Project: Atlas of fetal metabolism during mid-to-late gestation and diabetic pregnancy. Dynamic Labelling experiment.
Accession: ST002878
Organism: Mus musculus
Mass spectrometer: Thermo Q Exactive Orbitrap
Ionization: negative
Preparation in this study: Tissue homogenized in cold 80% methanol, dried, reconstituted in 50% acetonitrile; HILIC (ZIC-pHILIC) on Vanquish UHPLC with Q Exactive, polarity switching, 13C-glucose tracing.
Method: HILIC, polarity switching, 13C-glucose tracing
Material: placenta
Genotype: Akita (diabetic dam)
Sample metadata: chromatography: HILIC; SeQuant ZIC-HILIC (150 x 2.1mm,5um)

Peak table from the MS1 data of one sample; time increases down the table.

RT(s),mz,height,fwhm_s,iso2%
324,138.969,3.2e4,33,-
324,341.819,3.1e4,20,-
324,124.986,3.0e4,33,-
324,400.788,3.0e4,20,-
324,602.673,2.9e4,20,-
324,407.790,2.7e4,23,-
324,482.733,2.7e4,20,-
324,520.727,2.7e4,26,-
324,320.842,2.7e4,33,-
324,416.762,2.6e4,20,-
324,125.958,2.6e4,17,-
324,425.903,1.7e4,26,-
324,423.764,1.6e4,13,-
324,447.783,1.3e4,23,-
324,538.699,1.2e4,13,-
324,116.962,1.1e4,27,-
324,137.023,1.1e4,40,-
324,107.043,1.1e4,42,-
324,522.725,1.1e4,20,-
324,116.078,1.0e4,17,-
324,158.949,1.0e4,26,-
324,260.128,9.6e3,17,-
324,185.963,9.4e3,29,-
327,358.798,1.6e5,27,-
327,292.826,1.4e5,23,-
327,222.884,1.4e5,33,-
327,150.040,1.0e5,17,-
327,103.002,7.8e4,23,-
327,163.023,7.1e4,17,-
327,133.013,6.5e4,23,-
327,374.771,6.0e4,23,-
327,143.045,5.4e4,17,-
327,496.709,5.2e4,20,-
327,360.795,4.3e4,27,-
327,114.018,4.2e4,43,-
327,277.085,4.1e4,27,-
327,301.826,3.0e4,23,-
327,194.907,3.0e4,27,-
327,536.701,3.0e4,20,-
327,376.769,2.7e4,20,-
327,430.737,2.5e4,17,-
327,498.707,2.1e4,13,-
327,618.646,2.1e4,17,-
327,174.112,1.4e4,17,-
327,165.075,1.3e4,17,-
327,184.928,1.2e4,17,-
327,303.965,1.2e4,13,-
327,254.871,1.1e4,13,-
327,229.070,1.1e4,30,-
327,88.002,1.0e4,13,-
330,339.959,5.4e4,13,-
330,214.107,5.4e4,20,-
330,290.087,4.0e4,23,-
330,141.979,3.6e4,17,-
330,233.076,3.3e4,17,-
330,240.856,1.4e4,13,-
330,218.912,1.0e4,13,-
334,163.038,1.4e5,14,-
334,164.037,1.0e5,14,-
334,258.014,9.4e4,17,-
334,294.818,9.3e4,23,-
334,273.988,9.1e4,14,-
334,119.049,6.3e4,14,-
334,296.816,5.7e4,26,-
334,278.844,4.5e4,13,-
334,160.060,4.0e4,13,-
334,194.067,3.8e4,20,-
334,269.053,3.8e4,14,-
334,299.062,2.6e4,13,-
334,334.811,2.4e4,20,-
334,144.000,2.4e4,36,-
334,280.842,2.2e4,20,-
337,256.058,1.0e5,23,-
337,255.995,8.4e4,13,-
337,212.873,6.7e4,23,-
337,226.038,5.9e4,46,-
337,154.016,4.4e4,13,-
337,135.043,4.2e4,51,-
337,342.118,4.1e4,14,-
337,258.055,3.2e4,30,-
337,196.899,2.3e4,20,-
337,152.994,2.2e4,26,-
337,224.082,1.3e4,46,-
340,187.107,1.6e5,16,-
340,191.055,1.5e5,16,-
340,168.017,1.4e5,13,-
340,189.001,1.1e5,16,-
340,124.014,9.7e4,13,-
340,172.984,7.1e4,16,-
340,245.113,5.6e4,33,-
340,166.012,5.4e4,16,-
340,211.082,4.8e4,16,-
340,260.942,3.9e4,13,-
340,232.092,3.8e4,40,-
340,157.010,2.4e4,13,-
340,177.039,2.3e4,17,-
340,76.957,2.1e4,13,-
340,224.011,2.0e4,13,-
344,96.968,1.8e5,13,-
344,75.007,1.8e5,16,-
344,172.880,1.8e5,19,-
344,149.044,1.5e5,13,-
344,208.984,1.4e5,23,-
344,196.063,1.4e5,16,-
344,248.053,1.2e5,13,-
344,208.961,8.7e4,13,-
344,96.921,7.7e4,13,-
344,246.813,7.6e4,16,-
344,208.933,7.0e4,10,-
344,98.965,6.6e4,16,-
344,115.947,6.1e4,16,-
344,156.906,5.5e4,20,-
344,230.839,5.1e4,13,-
344,239.985,4.8e4,16,-
344,226.011,4.5e4,16,-
344,74.960,4.4e4,16,-
344,173.080,3.1e4,26,-
344,417.178,2.6e4,20,-
347,102.018,9.5e4,46,-
347,228.846,9.1e4,23,-
347,136.921,8.1e4,23,-
347,174.877,6.8e4,16,-
347,132.866,6.4e4,26,-
347,131.045,6.2e4,23,-
347,172.013,5.1e4,13,-
347,230.844,4.3e4,19,-
347,134.863,4.1e4,26,-
347,302.779,3.9e4,16,-
347,114.050,3.4e4,16,-
347,118.950,2.7e4,20,-
347,384.724,2.6e4,16,-
347,136.862,2.4e4,19,-
347,470.223,1.9e4,19,-
347,132.065,1.8e4,19,-
350,282.998,1.8e5,13,-
350,310.792,1.4e5,26,-
350,191.066,1.1e5,19,-
350,320.039,9.6e4,16,-
350,187.987,9.3e4,19,-
350,312.790,9.1e4,26,-
350,366.758,5.5e4,19,-
350,350.784,4.9e4,16,-
353,214.011,1.5e5,10,-
353,200.940,1.2e5,22,-
353,398.790,8.9e4,13,-
353,144.065,4.6e4,19,-
353,116.953,3.0e4,30,-
353,144.005,2.7e4,13,-
353,287.851,2.3e4,13,-
353,96.983,2.2e4,138,-
353,161.007,2.0e4,26,-
356,260.878,1.6e5,19,-
356,430.737,1.6e5,16,-
356,342.824,1.3e5,16,-
356,496.709,1.2e5,13,-
356,360.795,1.1e5,18,-
356,512.683,1.1e5,16,-
356,357.792,7.7e4,21,-
356,416.762,6.4e4,16,-
356,480.735,6.0e4,13,-
356,514.681,5.7e4,13,-
356,341.819,5.4e4,16,-
356,552.675,5.3e4,13,-
356,98.947,5.2e4,24,-
356,474.727,5.2e4,16,-
356,498.707,5.1e4,13,-
356,436.771,4.8e4,21,-
356,125.958,3.6e4,18,-
356,458.754,3.6e4,13,-
356,423.764,3.4e4,13,-
356,269.879,3.2e4,13,-
356,344.821,3.2e4,13,-
356,236.850,2.6e4,16,-
356,476.726,2.6e4,13,-
356,239.861,2.6e4,16,-
356,174.923,2.5e4,13,-
356,238.896,2.4e4,13,-
356,262.876,2.4e4,16,-
356,166.060,2.3e4,13,-
356,303.965,2.3e4,16,-
360,211.047,1.6e5,12,-
360,222.019,7.5e4,75,-
360,210.880,5.9e4,24,-
360,258.028,4.7e4,18,-
360,270.847,4.1e4,16,-
360,234.061,4.0e4,16,-
360,218.912,3.9e4,24,-
360,203.907,3.8e4,24,-
360,198.990,3.7e4,13,-
360,202.082,3.5e4,16,-
360,236.847,3.3e4,16,-
360,112.986,3.1e4,32,-
360,179.928,3.0e4,24,-
360,359.791,2.6e4,13,-
360,235.169,2.5e4,147,-
360,439.738,2.4e4,13,-
360,78.965,2.1e4,138,-
363,242.032,1.2e5,12,-
363,141.065,1.1e5,15,-
363,498.784,6.7e4,18,-
363,193.070,5.1e4,16,-
363,116.962,4.2e4,21,-
363,150.945,3.6e4,25,-
363,154.061,3.5e4,22,-
366,160.060,1.8e5,15,-
366,250.092,1.8e5,12,-
366,286.123,1.7e5,15,-
366,132.056,1.0e5,18,-
366,256.112,9.1e4,12,-
366,162.067,8.0e4,12,-
366,215.031,8.0e4,12,-
366,330.059,7.8e4,18,-
366,161.055,7.5e4,12,-
366,476.802,7.1e4,21,-
366,514.758,6.4e4,18,-
366,362.871,5.8e4,15,-
366,218.077,5.7e4,12,-
366,344.899,5.2e4,18,-
366,262.954,4.8e4,12,-
366,209.029,4.5e4,15,-
366,219.881,4.3e4,24,-
366,422.873,3.4e4,12,-
366,400.865,3.1e4,12,-
366,414.802,2.6e4,12,-
369,203.102,1.9e5,21,-
369,362.084,1.8e5,15,-
369,362.948,1.7e5,12,-
369,296.977,1.6e5,15,-
369,165.989,1.5e5,18,-
369,206.102,1.4e5,21,-
369,181.047,1.4e5,15,-
369,97.026,1.4e5,18,-
369,116.034,1.3e5,21,-
369,204.086,1.3e5,18,-
369,222.961,1.3e5,18,-
369,113.023,1.3e5,18,-
369,432.813,1.0e5,18,-
369,416.839,9.9e4,18,-
369,303.902,8.8e4,15,-
369,328.042,8.2e4,12,-
369,383.201,7.5e4,12,-
369,440.922,7.4e4,12,-
369,178.971,7.4e4,15,-
369,380.920,7.3e4,12,-
369,183.026,7.2e4,15,-
369,287.928,7.1e4,15,-
369,150.015,7.0e4,15,-
369,123.005,6.8e4,15,-
369,181.984,6.1e4,12,-
369,516.833,5.5e4,12,-
369,478.878,5.3e4,12,-
369,462.040,5.3e4,12,-
369,302.933,4.9e4,15,-
369,418.915,4.5e4,12,-
369,174.955,4.5e4,15,-
369,359.868,4.1e4,15,-
369,234.967,4.1e4,12,-
369,332.857,4.0e4,15,-
369,322.917,3.9e4,15,-
369,599.951,3.8e4,12,-
369,262.915,3.8e4,15,-
369,131.033,3.1e4,37,-
369,136.050,2.9e4,21,-
371,220.081,1.7e5,15,-
371,360.105,1.7e5,15,-
371,185.005,1.6e5,15,-
371,231.097,1.5e5,15,-
371,437.023,1.5e5,18,-
371,507.157,1.5e5,9,-
371,330.079,1.3e5,9,-
371,112.999,1.2e5,18,-
371,100.039,1.1e5,15,-
371,226.995,1.1e5,34,-
371,260.149,1.1e5,12,-
371,210.037,1.0e5,9,-
371,311.107,1.0e5,12,-
371,438.847,1.0e5,15,-
371,153.031,9.7e4,12,-
371,144.974,9.4e4,40,-
371,245.006,9.2e4,12,-
371,358.029,9.0e4,15,-
371,395.985,8.7e4,15,-
371,136.015,8.5e4,15,-
371,155.010,8.3e4,15,-
371,182.064,7.3e4,12,-
371,281.003,7.3e4,12,-
371,306.040,6.3e4,18,-
371,296.900,6.1e4,15,-
371,86.023,6.0e4,12,-
371,258.944,6.0e4,15,-
371,434.888,5.7e4,12,-
371,175.000,4.8e4,18,-
371,142.049,4.7e4,34,-
371,196.073,4.7e4,12,-
371,521.113,4.3e4,12,-
371,376.943,3.6e4,12,-
371,148.050,3.2e4,21,-
374,156.005,1.7e5,15,-
374,211.000,1.4e5,12,-
374,236.076,1.0e5,15,-
374,161.044,6.5e4,18,-
374,185.075,6.5e4,15,-
374,320.074,5.8e4,15,-
374,143.033,5.6e4,21,-
374,123.900,4.0e4,31,-
374,185.080,2.6e4,153,-
378,471.067,1.9e5,12,-
378,84.008,2.9e4,75,-
380,188.973,1.4e5,15,-
380,197.983,9.5e4,12,-
380,207.988,8.3e4,12,-
380,112.039,4.4e4,75,-
380,435.171,4.3e4,19,-
383,562.799,1.8e5,12,-
383,482.851,1.6e5,12,-
383,263.955,1.3e5,12,-
383,329.023,1.3e5,15,-
383,80.964,1.3e5,25,-
383,228.063,1.3e5,13,-
383,121.990,1.2e5,12,-
383,363.872,8.8e4,12,-
383,546.826,8.7e4,12,-
383,298.023,8.0e4,12,-
383,197.938,7.7e4,12,-
383,220.145,3.4e4,204,-
387,455.796,1.7e5,16,-
387,369.119,1.7e5,13,-
387,200.996,1.4e5,19,-
387,382.851,1.4e5,16,-
387,439.822,1.4e5,16,-
387,294.027,1.2e5,13,-
387,499.786,1.1e5,16,-
387,114.029,1.1e5,13,-
387,537.741,8.7e4,13,-
387,300.129,8.4e4,10,-
387,385.853,8.1e4,12,-
387,521.767,7.2e4,16,-
387,375.139,5.1e4,20,-
387,159.065,4.6e4,30,-
387,96.983,2.8e4,22,-
390,137.034,1.8e5,26,-
390,184.080,1.5e5,13,-
390,97.982,1.4e5,75,-
390,155.058,9.8e4,29,-
390,186.087,6.7e4,13,-
390,190.034,6.4e4,53,-
390,163.060,5.2e4,13,-
390,294.947,5.0e4,13,-
390,172.956,4.3e4,26,-
390,154.946,3.8e4,23,-
390,256.869,3.4e4,13,-
390,283.993,3.2e4,13,-
393,512.683,1.7e5,16,-
393,119.000,1.6e5,81,-
393,254.870,1.5e5,26,-
393,278.850,1.5e5,26,-
393,176.042,1.5e5,16,-
393,298.860,1.5e5,29,-
393,285.853,1.4e5,29,-
393,313.133,1.4e5,16,-
393,338.814,1.4e5,22,-
393,240.856,1.3e5,32,-
393,187.071,1.3e5,19,-
393,357.792,1.3e5,19,-
393,496.709,1.2e5,13,-
393,360.796,1.2e5,19,-
393,260.878,1.2e5,38,-
393,110.071,1.2e5,26,-
393,274.993,1.1e5,13,-
393,474.727,1.1e5,16,-
393,303.825,1.0e5,32,-
393,342.824,9.8e4,23,-
393,210.880,9.8e4,26,-
393,194.906,9.6e4,35,-
393,436.771,9.3e4,19,-
393,514.681,8.5e4,19,-
393,320.842,7.5e4,32,-
393,416.762,6.9e4,19,-
393,341.818,6.8e4,16,-
393,161.956,6.4e4,69,-
393,296.822,5.4e4,23,-
393,218.913,5.3e4,23,-
393,403.553,5.2e4,28,-
393,270.847,4.9e4,26,-
393,498.708,4.8e4,13,-
393,552.675,4.4e4,13,-
393,359.791,4.0e4,19,-
393,150.945,3.9e4,29,-
393,438.770,3.6e4,16,-
393,423.764,3.4e4,13,-
393,287.851,3.3e4,19,-
393,231.020,3.1e4,16,-
393,458.753,2.9e4,16,-
393,249.148,2.8e4,185,-
393,269.879,2.0e4,13,-
396,270.064,1.8e5,10,-
396,432.736,1.2e5,19,-
396,74.966,1.2e5,69,-
396,112.986,8.6e4,16,-
396,98.947,8.3e4,23,-
